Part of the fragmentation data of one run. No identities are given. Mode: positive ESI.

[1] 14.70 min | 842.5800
540.3810	18
592.7048	20
652.4670	22
712.5837	59
722.5652	38
753.5890	27
754.5794	32
782.6882	51
783.5967	64
789.5712	19
807.5369	39
812.8730	27
824.5184	100
825.5733	85

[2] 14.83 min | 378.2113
97.1065	44
101.0982	24
111.0762	31
113.0990	40
115.0845	39
123.1188	27
141.0942	29
157.0992	40
248.2452	26
318.2676	21
320.2806	19
343.1306	43
360.2678	100
361.2034	65

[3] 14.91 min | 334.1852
97.1353	36
99.0778	19
113.0674	27
115.0446	22
131.1752	15
139.0847	10
157.0400	19
166.9380	10
169.1309	38
171.1352	25
215.1371	17
306.3630	15
316.2576	88
317.2193	100

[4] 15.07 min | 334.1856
97.1031	24
98.9988	21
109.0958	17
111.1193	12
113.1299	14
115.1381	14
141.1597	12
157.1886	17
167.0774	15
169.1546	22
171.1434	21
215.1725	19
316.2089	81
317.1245	100

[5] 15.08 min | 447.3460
85.1109	43
86.1028	11
99.0954	35
141.0833	100
142.1783	55
169.1404	11
289.1779	39
290.1352	71
307.1499	55
308.1884	84
318.1461	14
430.3817	26
431.2245	40
447.3398	52

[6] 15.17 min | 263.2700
132.0814	100
135.1633	1
146.1916	2
151.1609	1
167.1553	1
175.1343	1
203.1805	2
205.1748	2
217.2498	2
221.2090	1
227.1354	1
235.1846	1
245.1682	21
246.1237	1

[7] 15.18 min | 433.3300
99.1356	18
127.1288	58
141.1285	76
148.9902	29
275.1264	100
289.1288	95
293.1591	20
307.2562	19
321.0675	8
322.9838	8
373.1914	13
375.1530	12
415.3478	62
416.3281	51

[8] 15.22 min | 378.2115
97.0479	40
99.0664	69
101.0830	34
111.1321	25
113.0519	45
115.0223	48
123.0521	35
141.1572	24
157.0285	29
248.1856	38
318.2245	22
359.3665	21
360.2685	100
361.2698	80

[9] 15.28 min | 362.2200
99.1160	22
113.1364	17
115.0491	7
123.0511	12
132.1470	7
141.1776	8
157.1391	13
181.1912	7
215.1613	7
243.1624	7
302.2194	8
327.2697	10
344.4106	49
345.2278	100

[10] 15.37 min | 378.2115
95.0409	25
97.0484	41
99.0331	72
101.1208	29
111.1531	19
112.9933	33
115.0713	59
123.1377	30
141.1684	26
157.0325	51
248.2281	37
318.0919	24
360.2968	100
361.2722	94

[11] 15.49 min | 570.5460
135.0683	6
137.1266	5
149.1584	5
225.1867	45
254.2935	21
271.2688	7
272.2834	100
328.2987	16
496.5395	13
535.4018	4
552.6027	9
553.4338	40

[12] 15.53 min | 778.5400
184.0301	100
475.1345	2
506.5182	2
604.5817	1
637.6758	2
648.5435	3
689.7150	2
718.4714	6
719.5894	3
720.4371	2
743.5089	3
759.6675	3
760.6791	10
761.6440	6

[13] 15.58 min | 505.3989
375.2841	4
405.3484	6
417.3846	7
443.3510	3
445.3403	15
447.3169	10
459.4284	6
461.1542	6
469.3750	5
470.2534	5
487.3552	47
488.2880	17
497.0216	6
505.3920	100

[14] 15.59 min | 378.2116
99.0679	78
111.0537	29
113.1214	34
115.1271	62
123.0085	28
141.1345	30
142.0889	21
157.1452	40
248.1821	27
318.2302	19
343.2041	21
360.3596	100
361.2640	69
369.4453	57

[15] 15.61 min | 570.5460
135.0698	7
137.1394	5
149.1457	6
225.1939	42
254.2590	18
272.2863	100
328.3418	14
514.5937	5
553.4525	14

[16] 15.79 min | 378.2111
97.0907	50
99.0627	53
111.1115	31
113.0751	38
115.1518	46
123.1438	33
137.1674	18
141.1668	25
157.0965	47
248.1509	25
318.1653	25
343.3213	17
360.2591	98
361.2461	100

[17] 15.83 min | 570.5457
149.1721	5
225.2289	46
254.2915	19
272.3237	100
328.3463	16
496.5406	13
513.3322	6
514.3086	39
553.4402	18

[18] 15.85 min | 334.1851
109.0800	17
115.1430	32
149.0849	22
157.1028	21
167.1561	14
169.1462	20
171.1083	29
204.2440	10
215.0786	24
257.0614	10
274.3246	12
299.1724	19
316.3391	100
317.2581	90

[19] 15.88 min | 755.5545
95.0852	3
109.1009	3
121.1008	2
124.9996	3
135.1165	2
184.0731	100
185.0766	12
225.2209	6
254.2855	2
272.2960	7
299.2575	3
346.3335	3
359.3281	5
570.5461	87

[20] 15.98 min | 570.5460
135.1059	8
149.1862	5
225.2071	45
254.3214	21
272.3319	100
328.3785	17
496.5647	17
514.4366	9
553.5659	5

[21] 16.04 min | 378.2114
97.0442	35
99.1321	68
101.0760	42
113.0411	48
115.0742	42
123.1135	29
141.1401	28
157.0604	54
248.1910	36
318.2063	36
343.2923	25
349.4009	31
360.2916	88
361.2482	100

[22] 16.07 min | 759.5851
281.0161	64
429.1975	31
430.1812	23
503.2064	37
504.1599	62
573.4423	22
618.8313	22
629.3231	70
699.5894	47
700.5512	69
701.6103	56
723.5546	22
741.6993	100
742.6206	50

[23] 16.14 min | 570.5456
123.1658	5
135.1329	8
149.1472	5
225.1934	49
254.3194	19
271.2992	9
272.3238	100
328.3374	16
496.5415	11
553.5092	11

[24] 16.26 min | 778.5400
184.0480	100
207.9892	9
570.8431	5
571.6149	4
592.6339	2
648.5314	3
679.7294	3
690.6152	6
691.6076	4
718.5744	8
719.5690	4
743.6018	2
760.6036	5
761.4671	2

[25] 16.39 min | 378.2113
97.1097	43
99.1006	66
101.1166	24
109.1127	21
111.1418	31
115.0319	51
141.1283	37
157.0327	48
248.1792	27
318.2901	36
342.9777	18
360.3156	100
361.2224	77
369.0502	22

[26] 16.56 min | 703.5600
184.0333	100
185.0028	26
186.0353	9
645.4308	2
671.5374	1
684.6323	6
685.5551	14
686.6332	2
694.7275	1

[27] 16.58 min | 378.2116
95.0655	21
97.0577	55
101.1360	31
111.0549	26
113.1213	40
115.1177	58
123.0451	30
141.0727	33
155.0995	19
157.1605	50
248.2146	29
343.2271	29
360.3548	100
361.2138	84

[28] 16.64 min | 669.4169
267.2397	23
309.2340	25
311.1765	54
312.3458	22
367.0303	36
381.1716	26
425.1940	32
481.2365	25
539.3714	66
581.4402	29
609.3414	57
611.3922	100
651.3358	93
652.5953	23

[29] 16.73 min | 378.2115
95.1243	21
97.0489	52
99.0851	75
101.1124	24
111.0682	28
113.1234	47
115.1500	57
123.0627	33
141.0252	43
157.0256	36
248.2050	35
343.2657	19
360.2853	100
361.2638	91

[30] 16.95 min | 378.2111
97.1154	28
99.0773	47
101.1196	24
111.0814	25
113.1441	36
115.0894	39
123.1181	35
141.1505	27
157.0783	34
248.2608	30
318.1768	25
359.3553	17
360.3258	100
361.2736	89

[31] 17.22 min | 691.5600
124.9996	3
184.0730	100
185.0767	26
186.0773	11

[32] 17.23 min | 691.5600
184.1110	100
185.0574	26
186.0529	10
566.6550	2
567.5992	2
592.6157	4
593.6555	8
672.6918	6
673.6769	11

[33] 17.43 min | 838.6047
184.1055	3
349.3137	2
502.3514	3
524.4201	5
653.6489	10
778.6703	11
779.5037	13
780.5946	100
781.2750	4
791.5640	2
802.7100	3
803.6558	2
806.6414	3
820.8438	3

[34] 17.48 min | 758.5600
184.0911	100
185.0437	22
186.0314	6
698.5642	2
699.5135	1

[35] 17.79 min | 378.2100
97.0840	35
99.0816	48
101.0392	21
111.0737	16
113.1230	23
115.1331	32
123.1419	25
141.1250	35
157.1040	32
248.1309	24
318.1815	33
360.2914	100
361.1981	61
368.7246	15

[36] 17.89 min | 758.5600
184.0490	100
185.0322	22
186.0355	6
503.1992	2
634.6390	2

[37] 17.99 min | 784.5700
184.0883	100
185.0304	17
186.0378	2
521.5119	1
724.5597	9
725.5789	6

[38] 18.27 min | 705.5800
184.0470	100
185.0751	23
186.0772	7
686.6645	7
687.6273	11

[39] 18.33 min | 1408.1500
367.1292	1
685.7272	2
686.7007	3
703.7828	87
704.6680	100
705.6307	21
717.7075	4
718.7009	4
807.8442	1
886.8282	60
887.7738	79
888.7155	20

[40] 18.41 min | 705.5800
184.0708	100
185.0408	26
186.0583	9
686.6601	7
687.6346	10

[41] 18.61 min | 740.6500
184.1039	100
185.0567	26
186.0811	9
599.6047	6
681.6584	1
710.9715	8
711.8748	1
721.8452	2
722.7379	13
723.5837	2

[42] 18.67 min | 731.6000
184.0800	100
185.0875	24
186.1635	13
682.3499	2
694.6763	1
713.6689	17

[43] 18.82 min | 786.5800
124.9997	4
127.0037	1
164.0080	2
184.0731	100
185.0768	38
186.0775	36
187.0808	8
623.5004	2
645.4835	4

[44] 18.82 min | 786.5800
184.0412	100
185.0588	35
186.0695	33
187.0726	6
188.1238	1
645.6149	17
663.6693	2
743.5599	29

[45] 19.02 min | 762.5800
98.9841	1
104.1068	1
124.9996	4
127.0038	1
184.0731	100
185.0767	43
186.0775	44
187.0809	10
188.0817	1

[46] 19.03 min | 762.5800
184.0787	100
185.0430	47
186.0459	48
187.0916	11
188.0352	1

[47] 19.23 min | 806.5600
146.9817	50
184.0731	6
465.2372	3
467.2522	1
524.3113	1
601.5183	27
623.5004	100
747.4924	56
806.5664	33

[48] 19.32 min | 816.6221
184.0500	100
502.3979	15
503.4215	7
504.3955	21
505.4861	8
506.3870	4
526.4949	6
550.3522	17
664.2197	4
674.9202	42
675.6954	33
687.8559	3
757.7112	14
758.6955	21

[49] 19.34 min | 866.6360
266.1440	2
502.3643	43
504.4709	25
584.4028	14
586.6475	2
601.7516	3
781.0216	3
781.7602	16
806.6719	59
807.7267	12
808.7277	100
814.7747	2
830.5797	3
848.6575	5

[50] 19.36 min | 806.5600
146.9817	54
184.0732	12
465.2372	3
467.2534	1
502.3278	1
601.5181	30
623.5004	100
747.4924	45
806.5668	23

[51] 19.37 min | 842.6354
130.9180	3
146.9817	32
170.9571	3
184.0733	53
223.8978	3
437.7411	3
513.2333	4
610.3230	3
637.5179	17
647.3979	3
659.5007	100
783.4910	13
796.9035	3
813.3932	3

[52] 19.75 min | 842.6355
184.0775	11
550.3394	6
659.6748	3
701.4432	2
767.7321	2
782.6031	7
783.5941	59
784.6656	100
785.5942	2
789.8046	2
791.6910	2
810.8530	3
825.3981	2
826.1878	2

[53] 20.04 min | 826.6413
184.1414	17
462.3541	8
464.3936	31
643.6226	10
766.6698	15
767.6203	100
768.7108	37
791.6407	9
794.7407	6
795.9258	10
797.0845	9
807.8075	11
808.8043	16
809.7437	15

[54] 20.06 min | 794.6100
184.0958	100
185.0139	2
508.4518	1
611.5516	16
612.5406	3
734.9200	8
735.5934	94
736.5195	13

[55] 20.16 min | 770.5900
184.0467	100
185.0225	21
186.0028	5
503.3520	2

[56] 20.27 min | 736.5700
124.9996	4
184.0730	100
185.0766	24
186.0773	10

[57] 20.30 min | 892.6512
490.5550	2
526.4699	2
550.3508	3
760.7240	3
761.8663	18
832.6534	3
833.6708	9
834.7495	100
874.7750	4
875.7747	1

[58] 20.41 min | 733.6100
124.9993	2
184.0729	100
185.0765	26
186.0772	11

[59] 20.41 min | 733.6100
184.0486	100
185.0672	28
186.1239	10
609.7147	2
715.7284	15
733.6060	5

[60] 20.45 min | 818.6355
184.0191	21
478.5515	1
492.3837	1
504.2880	2
506.3568	2
519.3881	1
655.0598	1
676.1377	2
677.6324	4
690.0621	7
758.6078	10
759.5981	35
760.6353	100
818.6398	3

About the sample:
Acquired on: LTQ Velos ETD
Sample: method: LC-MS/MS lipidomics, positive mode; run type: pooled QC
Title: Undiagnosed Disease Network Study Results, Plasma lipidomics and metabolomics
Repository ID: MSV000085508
